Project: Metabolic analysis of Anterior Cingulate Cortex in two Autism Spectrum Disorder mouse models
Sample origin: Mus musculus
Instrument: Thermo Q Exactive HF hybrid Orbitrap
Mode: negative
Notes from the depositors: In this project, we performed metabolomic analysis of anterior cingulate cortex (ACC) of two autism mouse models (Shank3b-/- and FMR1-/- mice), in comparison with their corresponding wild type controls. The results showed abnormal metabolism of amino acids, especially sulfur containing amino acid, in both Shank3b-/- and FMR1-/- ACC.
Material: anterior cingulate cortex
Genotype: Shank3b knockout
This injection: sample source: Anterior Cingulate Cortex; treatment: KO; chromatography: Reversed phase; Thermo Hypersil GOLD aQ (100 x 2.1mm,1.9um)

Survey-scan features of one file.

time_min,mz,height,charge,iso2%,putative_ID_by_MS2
15.01,142.9253,1.5e6,-,-,
15.01,331.3749,1.4e6,-,-,
15.01,390.2691,1.4e6,-,-,
15.01,153.0159,1.3e6,-,-,
15.03,116.9290,8.2e6,-,-,
15.03,280.2651,7.2e6,-,-,
15.03,635.5038,1.6e6,1,-,
15.03,465.2825,1.3e6,-,-,
15.05,331.2648,2.4e8,1,3,
15.05,453.2542,2.0e6,1,-,
15.05,471.2105,1.4e6,1,-,
15.08,524.3006,7.0e6,1,5,LPS 18:0; C24H48NO9P [M-H]-
15.09,409.2640,1.3e6,-,-,
15.11,415.3078,1.4e6,1,-,
15.11,347.2436,1.4e6,1,-,
15.12,269.2493,2.6e7,1,1,
15.16,307.2649,3.9e7,1,2,
15.17,480.3108,1.2e7,1,4,
15.17,748.5315,1.4e6,1,14,C43H76NO7P [M-H]-
15.20,343.1410,2.0e6,1,-,
15.22,357.2808,2.6e6,1,4,
15.24,295.2650,6.8e6,1,2,
15.24,243.2155,2.2e6,1,4,
15.32,582.3790,1.4e7,1,6,LPC 18:0; C26H54NO7P [M+CH3COO]-
15.33,806.6302,1.5e6,1,11,
15.35,333.2808,3.6e6,1,-,
15.36,365.2680,2.9e6,1,-,
15.36,337.2736,1.6e6,1,-,
15.37,283.2642,9.1e8,1,2,
15.37,389.2892,4.2e6,1,4,
15.37,567.5369,3.2e6,1,9,
15.37,345.2823,2.9e6,1,12,
15.37,831.6779,2.4e6,1,28,
15.37,388.2933,2.2e6,-,-,
15.38,589.5192,1.8e6,1,13,
15.42,790.5414,1.3e7,1,13,C45H78NO8P [M-H]-
15.47,359.2964,3.1e6,1,3,
15.47,417.3234,3.0e6,1,4,
15.49,309.2805,4.9e7,1,2,
15.49,624.5591,1.8e6,1,8,
15.50,308.2968,2.0e6,1,-,
15.56,716.5262,1.8e6,1,10,PE 34:1; C39H76NO8P [M-H]-
15.79,766.5413,9.5e6,1,-,
15.89,789.6153,4.6e6,1,14,C43H86N2O8P-
15.92,311.2964,3.0e6,1,2,
15.93,742.5418,1.6e6,1,-,
15.97,792.5775,1.9e7,1,12,
15.98,808.5737,2.1e6,1,14,
16.05,337.3121,3.6e6,1,3,
16.06,685.4044,3.6e6,1,-,
16.06,625.3830,2.7e6,1,22,
16.06,892.6103,2.3e6,1,17,PC 40:6; C48H84NO8P [M+CH3COO]-
16.17,762.5103,3.7e6,1,13,
16.19,639.3988,1.7e6,1,22,
16.21,818.5926,3.4e7,1,14,
16.21,607.4267,7.8e6,1,16,C32H63O8S-
16.21,834.5891,4.2e6,1,15,
16.22,335.2087,7.4e6,1,1,
16.22,774.5468,4.8e6,1,14,
16.22,547.4052,2.4e6,1,21,
16.24,123.0124,1.7e6,-,-,C3H7O3S-
16.26,673.4833,1.7e6,1,-,PA 34:1; C37H71O8P [M-H]-
16.27,846.6256,4.9e6,1,14,PC 36:1; C44H86NO8P [M+CH3COO]-
16.36,868.6104,4.1e6,1,16,PC 38:4; C46H84NO8P [M+CH3COO]-
16.56,844.6102,2.9e6,1,-,PC 36:2; C44H84NO8P [M+CH3COO]-
16.56,750.5470,2.2e6,1,12,C43H78NO7P [M-H]-
16.57,864.5790,3.3e6,1,16,PC 38:6; C46H80NO8P [M+CH3COO]-
16.62,834.5320,1.4e6,-,-,PS 40:6; C46H78NO10P [M-H]-
16.69,746.5161,2.3e6,1,13,
